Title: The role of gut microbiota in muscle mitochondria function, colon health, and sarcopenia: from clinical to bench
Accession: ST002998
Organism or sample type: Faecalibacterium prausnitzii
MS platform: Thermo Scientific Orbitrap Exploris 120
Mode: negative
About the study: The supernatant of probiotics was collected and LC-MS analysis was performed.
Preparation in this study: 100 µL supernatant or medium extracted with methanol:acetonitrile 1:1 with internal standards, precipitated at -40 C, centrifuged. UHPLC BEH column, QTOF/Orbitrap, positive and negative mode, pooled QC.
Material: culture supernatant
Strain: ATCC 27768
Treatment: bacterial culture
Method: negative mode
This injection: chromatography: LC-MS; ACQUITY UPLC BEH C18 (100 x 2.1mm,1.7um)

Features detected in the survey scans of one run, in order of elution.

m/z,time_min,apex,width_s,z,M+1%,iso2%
374.7,4.32,2.4e5,3,-,-,-
375.2,4.32,2.2e5,4,-,-,-
412.2,4.32,1.9e5,2,-,-,-
856.4,4.32,1.8e5,2,-,-,-
384.7,4.32,1.6e5,11,-,-,-
446.6,4.32,1.4e5,3,-,-,-
637.3,4.32,1.4e5,4,-,-,-
604.8,4.32,1.3e5,3,-,-,-
604.2,4.33,2.7e6,3,1,24,8
476.2,4.33,1.7e6,3,-,-,-
301.6,4.33,1.1e6,3,-,-,-
367.6,4.33,8.8e5,3,-,-,-
187.0,4.33,7.4e5,3,-,-,-
457.5,4.33,7.2e5,3,-,-,-
557.2,4.33,6.7e5,3,-,-,-
125.0,4.33,5.5e5,3,-,-,-
132.0,4.33,5.1e5,3,-,-,-
204.0,4.33,4.9e5,3,-,-,-
330.1,4.33,4.1e5,3,-,-,-
368.1,4.33,3.6e5,3,-,-,-
750.3,4.33,3.4e5,3,1,41,-
702.3,4.33,3.3e5,3,-,-,-
582.3,4.33,3.1e5,3,-,-,-
145.0,4.33,3.1e5,3,-,-,-
632.2,4.33,3.0e5,3,-,-,-
661.3,4.33,3.0e5,4,1,41,-
540.3,4.33,2.7e5,5,-,-,-
540.8,4.33,2.1e5,5,-,-,-
281.0,4.33,1.8e5,3,-,-,-
582.8,4.33,1.7e5,4,-,-,-
611.2,4.33,1.7e5,3,-,-,-
358.1,4.33,1.5e5,5,-,-,-
346.1,4.34,2.7e6,3,-,-,-
691.2,4.34,1.4e6,3,1,28,7
461.1,4.34,9.4e5,3,1,16,-
235.0,4.34,9.3e5,3,-,-,-
243.1,4.34,6.6e5,6,-,-,-
345.1,4.34,6.2e5,3,-,-,-
514.2,4.34,5.0e5,2,1,36,-
265.1,4.34,4.6e5,4,-,-,-
